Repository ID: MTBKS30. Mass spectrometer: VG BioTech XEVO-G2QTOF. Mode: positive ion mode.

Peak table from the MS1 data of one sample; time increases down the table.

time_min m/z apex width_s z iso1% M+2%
4.43 416.265 6.8e2 2 - - -
4.43 317.071 6.1e2 1 - - -
4.43 744.528 5.8e2 1 - - -
4.44 930.419 4.8e2 2 - - -
4.44 930.941 4.3e2 2 - - -
4.44 931.154 9.7e2 1 - - -
4.44 651.221 4.5e2 1 - - -
4.44 621.123 3.8e2 1 - - -
4.44 371.196 3.3e2 2 - - -
4.44 409.173 4.0e2 1 - - -
4.44 930.645 3.6e2 1 - - -
4.44 930.672 8.1e2 2 1 40 -
4.44 409.160 6.2e2 1 - - -
4.44 931.404 3.7e2 1 - - -
4.45 744.537 7.3e2 1 - - -
4.45 744.729 5.8e2 1 - - -
4.45 931.186 4.7e2 1 - - -
4.45 836.296 4.3e2 1 - - -
4.45 931.423 3.8e2 2 - - -
4.45 371.208 3.7e2 1 - - -
4.46 745.350 5.1e2 1 - - -
4.46 610.158 4.4e2 1 - - -
4.46 745.149 5.7e2 1 - - -
4.46 317.069 3.7e2 1 - - -
4.46 837.292 3.3e2 1 - - -
4.46 931.168 7.0e2 1 - - -
4.46 169.976 4.2e2 1 - - -
4.46 565.211 4.0e2 1 - - -
4.46 586.246 4.8e2 1 - - -
4.47 219.120 9.4e2 2 - - -
4.47 610.168 4.6e2 1 - - -
4.47 605.263 9.2e2 3 - - -
4.47 583.220 5.2e2 2 1 33 -
4.47 745.351 3.4e2 1 - - -
4.48 294.636 6.9e2 1 - - -
4.48 744.945 5.4e2 1 - - -
4.48 836.287 4.6e2 2 - - -
4.48 822.314 3.5e2 1 1 49 -
4.48 606.274 6.2e2 1 - - -
4.48 678.231 4.0e2 1 - - -
4.48 583.238 3.9e2 1 - - -
4.48 211.129 3.8e2 2 - - -
4.48 535.105 3.7e2 2 - - -
4.48 211.123 3.4e2 2 - - -
4.48 835.298 8.3e2 1 - - -
4.48 294.630 5.3e2 2 - - -
4.49 606.264 5.7e2 4 - - -
4.49 293.625 4.9e2 1 - - -
4.49 220.129 3.4e2 1 - - -
4.49 130.966 4.5e2 5 - - -
4.49 583.218 4.1e2 1 - - -
4.49 588.263 5.5e2 3 - - -
4.50 416.257 6.5e2 1 - - -
4.50 632.192 6.3e2 1 - - -
4.50 137.098 5.7e2 1 - - -
4.50 637.244 5.0e2 1 - - -
4.50 836.272 3.8e2 1 - - -
4.50 687.228 4.0e2 3 - - -
4.50 273.075 3.6e2 2 - - -
4.50 272.060 3.4e2 1 - - -
4.50 632.206 7.2e2 1 - - -
4.51 835.268 8.9e2 2 - - -
4.51 450.110 3.5e2 1 - - -
4.51 604.247 4.3e2 1 - - -
4.51 1018.426 8.9e2 1 - - -
4.51 678.254 3.4e2 1 1 47 -
4.51 678.232 4.7e2 1 1 53 -
4.51 835.302 4.0e2 2 - - -
4.52 678.244 3.6e2 1 1 44 -
4.52 595.312 5.5e2 2 - - -
4.52 651.233 3.6e2 0 - - -
4.52 632.224 3.4e2 1 - - -
4.52 149.132 6.8e2 3 - - -
4.52 163.149 3.9e2 1 - - -
4.52 1019.423 8.5e2 2 - - -
4.52 138.098 3.7e2 1 - - -
4.53 424.121 4.3e2 2 - - -
4.53 650.189 4.2e2 1 - - -
4.53 393.184 4.1e2 1 - - -
4.53 210.154 4.7e2 1 - - -
4.53 149.136 4.5e2 1 - - -
4.53 604.262 4.4e2 1 - - -
4.54 211.168 8.9e2 2 - - -
4.54 1019.399 5.3e2 1 - - -
4.54 135.078 4.2e2 1 - - -
4.54 173.133 5.8e2 3 - - -
4.54 193.151 5.7e2 1 - - -
4.54 135.081 3.9e2 2 - - -
4.54 225.596 3.8e2 1 - - -
4.54 637.255 5.7e2 1 - - -
4.54 835.286 3.7e2 1 - - -
4.54 777.250 8.7e2 2 - - -
4.54 193.160 6.1e2 1 - - -
4.54 163.038 3.8e2 1 - - -
4.54 417.268 3.4e2 3 - - -
4.54 193.156 5.3e2 2 - - -
4.54 410.171 4.3e2 0 - - -
4.55 211.170 8.8e2 1 - - -
4.55 757.202 5.0e2 1 - - -
4.55 651.203 3.4e2 2 - - -
